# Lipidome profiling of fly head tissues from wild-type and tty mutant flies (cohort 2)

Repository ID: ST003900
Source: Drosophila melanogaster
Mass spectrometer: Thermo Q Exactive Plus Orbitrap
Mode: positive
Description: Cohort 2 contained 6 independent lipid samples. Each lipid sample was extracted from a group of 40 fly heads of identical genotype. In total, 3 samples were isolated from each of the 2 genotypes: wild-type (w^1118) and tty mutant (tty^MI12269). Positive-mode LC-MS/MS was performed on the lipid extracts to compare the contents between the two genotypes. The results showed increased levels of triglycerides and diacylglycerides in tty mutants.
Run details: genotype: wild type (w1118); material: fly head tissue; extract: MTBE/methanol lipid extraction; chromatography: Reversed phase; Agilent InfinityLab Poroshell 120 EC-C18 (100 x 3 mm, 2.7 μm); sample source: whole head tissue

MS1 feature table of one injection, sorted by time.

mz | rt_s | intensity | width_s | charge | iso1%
346.125 | 1139 | 4.6e5 | 250 | - | -
779.761 | 1139 | 1.3e5 | 12 | 1 | 58
369.067 | 1140 | 1.5e5 | 260 | - | -
393.297 | 1141 | 1.4e5 | 295 | - | -
471.018 | 1147 | 1.8e5 | 257 | 1 | 30
389.015 | 1148 | 4.7e5 | 268 | - | -
347.122 | 1148 | 4.6e5 | 261 | - | -
368.070 | 1153 | 1.3e5 | 251 | - | -
325.023 | 1161 | 3.8e5 | 262 | - | -
367.070 | 1162 | 4.9e5 | 271 | - | -
317.093 | 1162 | 1.4e5 | 252 | - | -
391.013 | 1170 | 1.4e5 | 260 | - | -
307.012 | 1171 | 3.9e5 | 275 | - | -
807.792 | 1174 | 1.5e5 | 13 | - | -
802.837 | 1175 | 2.7e5 | 12 | 1 | 67
449.024 | 1177 | 1.3e5 | 240 | - | -
830.868 | 1217 | 2.1e5 | 13 | 1 | 72
432.885 | 1226 | 1.3e5 | 302 | - | -
381.297 | 1256 | 1.3e5 | 266 | 1 | 26
568.983 | 1289 | 1.7e5 | 277 | - | -
508.925 | 1296 | 1.3e5 | 284 | - | -
597.936 | 1298 | 2.5e5 | 318 | - | -
399.178 | 1327 | 3.8e5 | 21 | - | -
337.104 | 1331 | 3.8e5 | 279 | 1 | 19
365.136 | 1332 | 3.9e5 | 279 | 1 | 24
685.272 | 1332 | 1.4e5 | 11 | 1 | 33
351.001 | 1334 | 1.0e6 | 10 | 1 | 9
433.004 | 1334 | 6.1e5 | 9 | - | -
515.008 | 1334 | 2.5e5 | 8 | 1 | 15
663.290 | 1334 | 2.2e5 | 19 | 1 | 33
364.973 | 1335 | 2.5e5 | 9 | 1 | 17
575.016 | 1335 | 1.6e5 | 10 | - | -
411.010 | 1335 | 8.6e5 | 12 | 1 | 18
493.013 | 1336 | 3.9e5 | 10 | 1 | 23
508.990 | 1336 | 9.1e5 | 8 | 1 | 15
590.993 | 1336 | 3.5e5 | 7 | 1 | 15
651.002 | 1336 | 2.1e5 | 9 | 1 | 32
440.959 | 1337 | 1.4e5 | 7 | - | -
360.958 | 1337 | 5.8e5 | 14 | - | -
568.999 | 1337 | 5.6e5 | 11 | - | -
348.977 | 1337 | 1.4e5 | 15 | - | -
666.979 | 1338 | 3.7e5 | 10 | 1 | 19
471.018 | 1338 | 2.3e5 | 14 | 1 | 34
442.961 | 1338 | 2.1e5 | 11 | - | -
570.001 | 1339 | 1.4e5 | 11 | - | -
391.012 | 1339 | 1.3e5 | 16 | - | -
389.015 | 1340 | 4.5e5 | 20 | - | -
584.976 | 1340 | 1.0e6 | 12 | 1 | 14
788.543 | 1341 | 3.7e5 | 18 | - | -
726.987 | 1341 | 2.3e5 | 11 | 1 | 45
629.007 | 1341 | 1.5e5 | 11 | - | -
405.994 | 1342 | 3.9e5 | 24 | - | -
406.990 | 1342 | 3.6e5 | 27 | - | -
547.004 | 1342 | 2.9e5 | 19 | 1 | 37
742.965 | 1343 | 3.3e5 | 11 | 1 | 24
784.512 | 1343 | 1.3e5 | 21 | 1 | 56
802.973 | 1344 | 2.4e5 | 21 | - | -
644.984 | 1344 | 6.0e5 | 17 | - | -
563.984 | 1344 | 3.3e5 | 23 | 1 | 14
786.527 | 1345 | 2.1e5 | 18 | - | -
453.983 | 1345 | 1.8e5 | 11 | 2 | 39
789.546 | 1345 | 1.6e5 | 18 | - | -
325.022 | 1345 | 2.6e5 | 27 | 1 | 27
342.998 | 1345 | 1.5e5 | 36 | - | -
532.977 | 1346 | 2.0e5 | 12 | - | -
564.978 | 1347 | 1.7e5 | 25 | - | -
645.987 | 1347 | 1.6e5 | 18 | - | -
324.987 | 1347 | 6.0e5 | 36 | - | -
307.012 | 1347 | 3.8e5 | 25 | - | -
383.047 | 1348 | 6.3e5 | 27 | - | -
465.001 | 1348 | 5.8e5 | 22 | - | -
323.990 | 1348 | 4.4e5 | 32 | - | -
704.993 | 1348 | 1.5e5 | 18 | - | -
522.967 | 1348 | 1.3e5 | 19 | - | -
345.124 | 1348 | 1.0e6 | 25 | - | -
347.121 | 1348 | 3.0e5 | 24 | 1 | 12
540.987 | 1349 | 3.3e5 | 19 | - | -
466.002 | 1349 | 1.6e5 | 21 | - | -
557.013 | 1349 | 1.4e5 | 23 | - | -
720.970 | 1350 | 5.8e5 | 25 | 1 | 38
818.951 | 1350 | 2.6e5 | 32 | - | -
622.990 | 1350 | 2.5e5 | 18 | - | -
489.469 | 1350 | 1.9e5 | 22 | - | -
341.000 | 1350 | 9.3e5 | 38 | - | -
303.041 | 1350 | 7.0e5 | 31 | - | -
399.024 | 1350 | 6.9e5 | 31 | - | -
443.055 | 1350 | 2.3e5 | 22 | - | -
570.970 | 1350 | 2.3e5 | 26 | 1 | 28
399.977 | 1351 | 2.4e5 | 24 | - | -
492.477 | 1351 | 1.3e5 | 18 | - | -
481.981 | 1351 | 4.6e5 | 29 | - | -
450.974 | 1351 | 3.9e5 | 31 | 2 | 37
640.963 | 1351 | 1.6e5 | 20 | - | -
619.960 | 1351 | 1.5e5 | 34 | - | -
459.033 | 1352 | 9.1e5 | 23 | - | -
482.976 | 1352 | 3.0e5 | 31 | 1 | 15
382.998 | 1352 | 2.6e5 | 21 | - | -
362.103 | 1352 | 2.4e5 | 17 | - | -
378.082 | 1352 | 2.0e5 | 25 | - | -
461.030 | 1352 | 1.5e5 | 22 | - | -
321.014 | 1352 | 3.9e5 | 29 | - | -
346.124 | 1352 | 2.6e5 | 18 | - | -
476.014 | 1352 | 2.3e5 | 24 | - | -
530.470 | 1352 | 1.9e5 | 24 | 2 | 37
363.099 | 1353 | 3.0e5 | 24 | 1 | 17
540.966 | 1353 | 2.5e5 | 63 | - | -
400.973 | 1353 | 2.5e5 | 23 | - | -
324.993 | 1353 | 1.3e5 | 17 | - | -
556.965 | 1353 | 1.2e6 | 22 | 1 | 24
638.967 | 1353 | 9.6e5 | 24 | 1 | 27
361.065 | 1353 | 5.4e5 | 33 | 1 | 13
458.996 | 1353 | 2.4e5 | 24 | 1 | 21
460.035 | 1353 | 2.0e5 | 24 | - | -
333.070 | 1353 | 1.9e5 | 21 | - | -
320.055 | 1353 | 1.8e5 | 23 | - | -
500.466 | 1353 | 1.7e5 | 36 | - | -
592.931 | 1353 | 1.4e5 | 22 | - | -
731.935 | 1353 | 1.4e5 | 21 | - | -
521.980 | 1353 | 1.3e5 | 17 | - | -
432.964 | 1354 | 1.2e6 | 31 | 1 | 11
736.948 | 1354 | 7.2e5 | 43 | - | -
416.986 | 1354 | 6.3e5 | 28 | - | -
301.008 | 1354 | 5.6e5 | 42 | - | -
488.967 | 1354 | 4.0e5 | 24 | - | -
608.963 | 1354 | 2.1e5 | 19 | - | -
498.952 | 1354 | 1.7e5 | 25 | - | -
422.966 | 1354 | 1.6e5 | 29 | - | -
646.956 | 1354 | 1.5e5 | 18 | - | -
698.976 | 1354 | 1.3e5 | 20 | - | -
305.037 | 1354 | 1.3e5 | 24 | - | -
342.960 | 1354 | 6.0e5 | 44 | - | -
302.045 | 1354 | 4.4e5 | 28 | - | -
714.953 | 1354 | 3.9e5 | 23 | 1 | 30
500.949 | 1354 | 3.1e5 | 35 | - | -
491.976 | 1354 | 2.9e5 | 32 | - | -
321.052 | 1354 | 2.7e5 | 28 | - | -
649.965 | 1354 | 1.6e5 | 19 | 1 | 32
487.931 | 1354 | 1.5e5 | 15 | - | -
894.937 | 1354 | 1.3e5 | 25 | - | -
529.969 | 1355 | 3.6e5 | 26 | - | -
426.967 | 1355 | 3.0e5 | 29 | - | -
567.962 | 1355 | 2.6e5 | 22 | 2 | 40
357.981 | 1355 | 1.3e5 | 32 | - | -
339.970 | 1355 | 1.1e6 | 50 | - | -
377.043 | 1355 | 7.7e5 | 36 | - | -
575.950 | 1355 | 3.1e5 | 23 | - | -
655.948 | 1355 | 2.5e5 | 34 | - | -
608.909 | 1355 | 2.0e5 | 25 | - | -
558.961 | 1355 | 1.9e5 | 21 | - | -
458.963 | 1356 | 7.2e5 | 42 | - | -
415.956 | 1356 | 5.3e5 | 28 | - | -
434.942 | 1356 | 4.2e5 | 27 | - | -
812.934 | 1356 | 2.5e5 | 28 | - | -
576.935 | 1356 | 2.0e5 | 24 | - | -
526.960 | 1356 | 1.6e5 | 6 | - | -
455.954 | 1356 | 1.5e5 | 18 | - | -
374.993 | 1356 | 1.3e5 | 16 | - | -
538.459 | 1356 | 1.3e5 | 25 | - | -
796.956 | 1356 | 3.1e5 | 22 | - | -
495.920 | 1356 | 1.7e5 | 22 | - | -
658.938 | 1356 | 1.4e5 | 29 | - | -
499.964 | 1357 | 5.2e5 | 48 | - | -
340.971 | 1357 | 2.2e5 | 45 | - | -
356.978 | 1358 | 1.2e6 | 53 | - | -
315.006 | 1358 | 2.2e5 | 41 | - | -
730.931 | 1358 | 5.3e5 | 28 | - | -
573.946 | 1358 | 2.7e5 | 29 | 1 | 29
737.951 | 1359 | 1.8e5 | 29 | - | -
497.458 | 1359 | 1.7e5 | 23 | - | -
556.977 | 1359 | 1.3e5 | 33 | - | -
334.996 | 1359 | 6.3e5 | 50 | 1 | 12
474.974 | 1359 | 6.0e5 | 33 | - | -
616.952 | 1359 | 2.8e5 | 28 | 2 | 40
336.035 | 1359 | 1.9e5 | 27 | - | -
532.923 | 1360 | 3.0e5 | 48 | - | -
409.973 | 1360 | 1.8e5 | 24 | - | -
537.958 | 1360 | 4.1e5 | 34 | - | -
418.946 | 1360 | 3.0e5 | 27 | - | -
657.953 | 1360 | 1.9e5 | 28 | - | -
374.938 | 1360 | 1.3e5 | 33 | - | -
417.961 | 1361 | 4.8e5 | 29 | 1 | 13
459.465 | 1361 | 2.0e5 | 28 | 2 | 38
340.963 | 1361 | 1.8e5 | 38 | - | -
450.920 | 1362 | 4.4e5 | 37 | 1 | 13
582.952 | 1362 | 1.6e5 | 44 | - | -
534.949 | 1362 | 1.6e5 | 22 | - | -
377.006 | 1364 | 1.3e5 | 52 | - | -
323.039 | 1373 | 4.0e5 | 16 | - | -
456.936 | 1380 | 1.3e5 | 28 | - | -
380.950 | 1381 | 1.4e5 | 16 | - | -
323.039 | 1384 | 4.3e5 | 38 | - | -
380.951 | 1385 | 1.3e5 | 4 | - | -
380.950 | 1388 | 1.5e5 | 5 | - | -
